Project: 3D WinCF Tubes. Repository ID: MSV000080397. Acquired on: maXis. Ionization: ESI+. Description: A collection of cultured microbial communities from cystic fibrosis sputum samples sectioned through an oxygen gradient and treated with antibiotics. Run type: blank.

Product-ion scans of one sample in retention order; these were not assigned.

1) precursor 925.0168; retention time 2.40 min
mid (5-20%) at m/z 834.1232 830.6620 771.3162 742.7443 677.9579 415.8919 175.0334 167.0266.
high (20-50%) at m/z 923.0153.
top (above 50% of base peak) at m/z 922.0115.

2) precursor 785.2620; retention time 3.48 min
low (below 5%) at m/z 405.2134 360.1336.
mid (5-20%) at m/z 407.1279 405.1255 327.1512 256.0777 255.0721 245.0881.
high (20-50%) at m/z 326.1464.
top (above 50% of base peak) at m/z 404.1227.

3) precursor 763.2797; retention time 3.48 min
mid (5-20%) at m/z 426.1070 384.1430 383.1444 365.1163 206.0803 160.0425 106.0648.
high (20-50%) at m/z 333.0880 223.1034.
top (above 50% of base peak) at m/z 382.1429.

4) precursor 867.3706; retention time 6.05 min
low (below 5%) at m/z 456.1701 453.2511.
mid (5-20%) at m/z 455.1678 437.1915.
high (20-50%) at m/z 454.1713.
top (above 50% of base peak) at m/z 453.1671.

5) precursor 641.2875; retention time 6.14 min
mid (5-20%) at m/z 437.1926 434.6881 368.1499 301.1111 119.0838.
high (20-50%) at m/z 367.6505 233.0732.
top (above 50% of base peak) at m/z 434.1844 367.1469 300.1114.

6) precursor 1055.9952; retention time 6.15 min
mid (5-20%) at m/z 642.3280 438.1913 436.1794 432.7214.
high (20-50%) at m/z 642.2940 641.7906 641.2843 437.1885.
top (above 50% of base peak) at m/z 434.6855 434.1854.

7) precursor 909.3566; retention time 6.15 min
mid (5-20%) at m/z 497.1589 496.1545 492.1267 491.1330 439.1953 119.0884.
high (20-50%) at m/z 499.1618 495.1508 438.1951.
top (above 50% of base peak) at m/z 437.1931.

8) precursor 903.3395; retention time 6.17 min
mid (5-20%) at m/z 509.1592 507.1442 493.1196 485.2208 445.4173 437.1928 415.2033.
high (20-50%) at m/z 491.1299 490.1426.
top (above 50% of base peak) at m/z 489.1361.

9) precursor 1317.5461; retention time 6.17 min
mid (5-20%) at m/z 904.3423 868.4442 509.1361 495.1497 490.1806.
high (20-50%) at m/z 905.3303 903.3303 490.1385 437.1934.
top (above 50% of base peak) at m/z 489.1384.

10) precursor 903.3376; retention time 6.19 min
mid (5-20%) at m/z 625.0905 510.1418 508.1397 492.1223 442.1877 438.1923 437.1968.
high (20-50%) at m/z 491.1304 490.1401.
top (above 50% of base peak) at m/z 489.1320.

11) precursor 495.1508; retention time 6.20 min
mid (5-20%) at m/z 313.1029 303.1304 284.1719 206.7769 146.9677 145.0867 127.0037 102.9653.
high (20-50%) at m/z 438.1967.
top (above 50% of base peak) at m/z 437.1928.

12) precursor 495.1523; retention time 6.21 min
mid (5-20%) at m/z 342.1111 295.0890 259.1012 234.7796 204.0276 185.0164 123.1354 84.0832.
high (20-50%) at m/z 438.1947.
top (above 50% of base peak) at m/z 437.1928.

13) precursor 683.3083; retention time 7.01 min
mid (5-20%) at m/z 624.2055 573.0214 517.8830 352.0246 291.9825 263.3065 259.0881 184.0706 132.9709.
top (above 50% of base peak) at m/z 353.1448.

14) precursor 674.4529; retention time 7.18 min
mid (5-20%) at m/z 433.1764 173.0242 146.9844 120.9850 120.0880 89.8799 63.9591.
high (20-50%) at m/z 243.2836 119.0850.
top (above 50% of base peak) at m/z 242.2838.

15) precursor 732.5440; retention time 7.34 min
mid (5-20%) at m/z 589.5204 547.3477 478.3676 388.9173 177.1104 133.0857 89.0552 73.9090.
high (20-50%) at m/z 185.0776.
top (above 50% of base peak) at m/z 184.0722.

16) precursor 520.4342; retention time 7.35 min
mid (5-20%) at m/z 469.2074 337.0406 301.1432 291.0963 282.2845 232.1639 198.1469 194.0437.
high (20-50%) at m/z 243.2849.
top (above 50% of base peak) at m/z 242.2818.

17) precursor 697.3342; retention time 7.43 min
mid (5-20%) at m/z 635.1403 420.1801 417.1166 398.2052 319.9748 309.1336 302.1792.
high (20-50%) at m/z 419.1811 302.1495.
top (above 50% of base peak) at m/z 301.1398.

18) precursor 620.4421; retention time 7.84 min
high (20-50%) at m/z 444.9556 311.2627 302.1485 271.1221 265.8712 246.8814 243.2094 155.0829 140.0643.
top (above 50% of base peak) at m/z 620.4445.

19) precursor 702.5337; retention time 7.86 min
mid (5-20%) at m/z 593.0375 548.5908 475.7721 465.8427 462.9340 459.2757 381.0237 212.0500 177.1130.
top (above 50% of base peak) at m/z 184.0742.

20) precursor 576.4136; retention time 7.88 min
high (20-50%) at m/z 574.6553 240.9173 196.0652 185.0890 162.0464 140.0618 117.0662 111.0394.
top (above 50% of base peak) at m/z 576.4181 119.0835.

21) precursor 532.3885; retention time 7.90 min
mid (5-20%) at m/z 373.4141 313.2017 303.2449 302.1519 301.1438 253.9783 184.0736 145.0605 80.9466.
top (above 50% of base peak) at m/z 532.3888.

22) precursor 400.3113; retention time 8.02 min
high (20-50%) at m/z 359.8257 339.2272 329.2078 221.1543 213.1166 162.0465 134.0184 125.0021 80.9572.
top (above 50% of base peak) at m/z 400.3133.

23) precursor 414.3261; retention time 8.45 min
high (20-50%) at m/z 330.2584 277.0591.
top (above 50% of base peak) at m/z 265.2685 264.2678 217.1007 177.8561 163.0146 135.0792 124.9977 109.0645.

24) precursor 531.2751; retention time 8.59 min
mid (5-20%) at m/z 322.1696 263.1320 184.0683 149.0211 135.0794 129.0542 86.0949 68.0795.
high (20-50%) at m/z 133.0630.
top (above 50% of base peak) at m/z 119.0833.

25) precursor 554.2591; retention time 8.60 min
mid (5-20%) at m/z 515.0651 427.3045 420.1820 325.2741 319.1899 306.9082 133.0836 109.0583.
high (20-50%) at m/z 419.1816.
top (above 50% of base peak) at m/z 554.2596.

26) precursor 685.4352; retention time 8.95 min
mid (5-20%) at m/z 662.9683 608.4014 553.3292 552.3336 496.2567 495.3338 218.1285 152.0918 93.0685.
top (above 50% of base peak) at m/z 685.4352.

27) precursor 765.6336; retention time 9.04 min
mid (5-20%) at m/z 765.6450 762.5848 592.5392 577.5112 195.0098 192.0031 120.9693.
high (20-50%) at m/z 185.0737 101.0690.
top (above 50% of base peak) at m/z 184.0737.

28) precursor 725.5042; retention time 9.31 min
mid (5-20%) at m/z 725.5134 723.5471 627.5651 586.6260 552.5276 299.2492 184.0762 87.0456.
high (20-50%) at m/z 686.4368.
top (above 50% of base peak) at m/z 685.4346.

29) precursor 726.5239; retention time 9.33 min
mid (5-20%) at m/z 723.4983 687.4382 234.1711 233.1713 186.1279 184.0707 117.0877.
high (20-50%) at m/z 175.1304.
top (above 50% of base peak) at m/z 686.4364 685.4378.

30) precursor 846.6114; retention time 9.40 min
mid (5-20%) at m/z 780.5303 595.2764 575.5013 261.1566 253.1015 203.1275 165.1665 80.0458.
high (20-50%) at m/z 661.6061.
top (above 50% of base peak) at m/z 184.0716.

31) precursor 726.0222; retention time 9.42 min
mid (5-20%) at m/z 541.4760 229.1542 127.1247.
high (20-50%) at m/z 723.4719 184.0724 175.1316 117.0882.
top (above 50% of base peak) at m/z 687.4519 686.4356 685.4374.

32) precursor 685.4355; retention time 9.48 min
mid (5-20%) at m/z 683.5742 664.4614 609.3970 553.3438 552.3250 496.2704 289.1565 283.2677 264.2608.
top (above 50% of base peak) at m/z 685.4362.

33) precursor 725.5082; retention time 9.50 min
mid (5-20%) at m/z 725.4981 687.4438 627.5198 625.8757 339.2940 330.2111 186.1208 184.0714.
high (20-50%) at m/z 686.4468.
top (above 50% of base peak) at m/z 685.4355.

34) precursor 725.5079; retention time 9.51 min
mid (5-20%) at m/z 722.4969 666.4852 441.3725 300.1574 263.2549 146.9844.
high (20-50%) at m/z 725.5053 184.0676.
top (above 50% of base peak) at m/z 686.4378 685.4350.

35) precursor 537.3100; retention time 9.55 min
mid (5-20%) at m/z 453.0852 405.1778 349.1144 283.3013 282.2749 258.0464 226.8430 213.2211 208.0883.
top (above 50% of base peak) at m/z 537.3105.

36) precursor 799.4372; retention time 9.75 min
mid (5-20%) at m/z 796.5220 662.6174 660.5945 552.3412 196.0098 137.1435 97.1005.
high (20-50%) at m/z 659.5934.
top (above 50% of base peak) at m/z 184.0728 101.0681.

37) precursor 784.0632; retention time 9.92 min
mid (5-20%) at m/z 722.5324 291.2127 242.1938 208.0628 166.1364 86.0968.
high (20-50%) at m/z 603.5328 175.1297 117.0899.
top (above 50% of base peak) at m/z 184.0718.

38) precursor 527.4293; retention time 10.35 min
mid (5-20%) at m/z 500.2653 319.7753 263.1193 227.1900 208.8917 191.0618 147.0205 146.9097 133.0878.
top (above 50% of base peak) at m/z 527.4247.

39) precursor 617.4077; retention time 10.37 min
mid (5-20%) at m/z 364.1714 326.3177 324.8542 284.8177 283.9239 242.8526 103.9763 100.1088.
top (above 50% of base peak) at m/z 615.5768 101.0685.

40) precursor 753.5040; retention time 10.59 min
mid (5-20%) at m/z 255.1544 241.9331 203.1224 184.0742 146.9771 146.0819 143.0654 119.0870.
high (20-50%) at m/z 102.0698.
top (above 50% of base peak) at m/z 101.0683.

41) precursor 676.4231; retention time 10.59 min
mid (5-20%) at m/z 674.6287 673.6260 672.6368 585.5291 287.2055 239.1582 223.8791 162.9979 153.0052.
top (above 50% of base peak) at m/z 676.4233.

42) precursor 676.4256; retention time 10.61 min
mid (5-20%) at m/z 673.6401 616.5764 449.9342 352.9284 162.0213 124.1302 120.0883 119.0826 97.0985.
top (above 50% of base peak) at m/z 676.4250.

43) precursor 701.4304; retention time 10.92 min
mid (5-20%) at m/z 284.9165 233.1753 184.0746 162.0497 120.9678 113.1336 88.0500 87.0419.
high (20-50%) at m/z 402.9601.
top (above 50% of base peak) at m/z 701.4326.

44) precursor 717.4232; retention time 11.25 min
mid (5-20%) at m/z 645.5553 578.5157 558.5522 441.2147 363.1672 243.1371 194.1573.
high (20-50%) at m/z 717.4249 498.2815.
top (above 50% of base peak) at m/z 497.2765.

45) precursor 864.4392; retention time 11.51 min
high (20-50%) at m/z 730.6088 520.7009 430.2537 429.2465 389.1766 303.1718 230.9844 218.9160 200.1165.
top (above 50% of base peak) at m/z 864.4389.

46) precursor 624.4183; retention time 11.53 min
mid (5-20%) at m/z 608.3896 553.3301 384.1408 383.1439 50.9995.
high (20-50%) at m/z 552.3293 496.2682 439.2087.
top (above 50% of base peak) at m/z 551.3279 495.2671.

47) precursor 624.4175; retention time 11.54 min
mid (5-20%) at m/z 609.4039 497.2715 496.2705 440.2111 439.2016.
high (20-50%) at m/z 608.3956 552.3328.
top (above 50% of base peak) at m/z 607.3904 551.3284 495.2652.

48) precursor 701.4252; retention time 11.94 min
mid (5-20%) at m/z 698.5850 647.3707 233.9019 228.1444 216.9195 162.9934 101.0673 90.9761.
high (20-50%) at m/z 646.3652.
top (above 50% of base peak) at m/z 645.3651.

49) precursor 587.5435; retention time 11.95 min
mid (5-20%) at m/z 585.6037 531.3759 419.2513 309.1460 135.0045.
high (20-50%) at m/z 530.3713 475.3169 474.3085 418.2490.
top (above 50% of base peak) at m/z 587.5435.

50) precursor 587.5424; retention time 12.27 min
mid (5-20%) at m/z 301.2110 300.2940 289.2803 215.0265 200.9545 184.8853 172.0053 156.1384.
high (20-50%) at m/z 226.9504.
top (above 50% of base peak) at m/z 587.5434.

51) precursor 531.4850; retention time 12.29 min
mid (5-20%) at m/z 529.3668 404.9768 301.0118 220.9588 190.0179 175.0513 162.0512 123.1175 89.0600.
top (above 50% of base peak) at m/z 531.4842.

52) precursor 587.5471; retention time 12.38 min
mid (5-20%) at m/z 584.6017 470.1940 281.1334 275.0075 265.0025 226.9520 175.9468 140.0662.
high (20-50%) at m/z 585.5274.
top (above 50% of base peak) at m/z 587.5478.

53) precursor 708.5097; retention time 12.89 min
mid (5-20%) at m/z 649.5635.
high (20-50%) at m/z 609.4147 552.3333 496.2614.
top (above 50% of base peak) at m/z 664.4557 663.4521 608.3949 607.3881 551.3317 495.2687.

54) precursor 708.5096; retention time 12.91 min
mid (5-20%) at m/z 553.3368 496.2646.
high (20-50%) at m/z 608.3867 607.4622 552.3336.
top (above 50% of base peak) at m/z 664.4547 663.4523 607.3874 551.3271 495.2646.

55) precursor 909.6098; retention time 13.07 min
mid (5-20%) at m/z 685.4310 607.3903 605.5056 356.8908 243.2900 216.9198.
high (20-50%) at m/z 249.1593 248.1733 124.0842.
top (above 50% of base peak) at m/z 247.1650.

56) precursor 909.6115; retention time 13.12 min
mid (5-20%) at m/z 685.4335 371.2784 249.1549 248.1687 245.1465 244.1565 242.2870 125.0887.
high (20-50%) at m/z 124.0845.
top (above 50% of base peak) at m/z 247.1664.

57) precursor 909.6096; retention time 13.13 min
mid (5-20%) at m/z 685.4379 635.0146 524.7002 420.8721 248.1701 245.1815 243.3019 67.9744.
top (above 50% of base peak) at m/z 247.1641 124.0847.
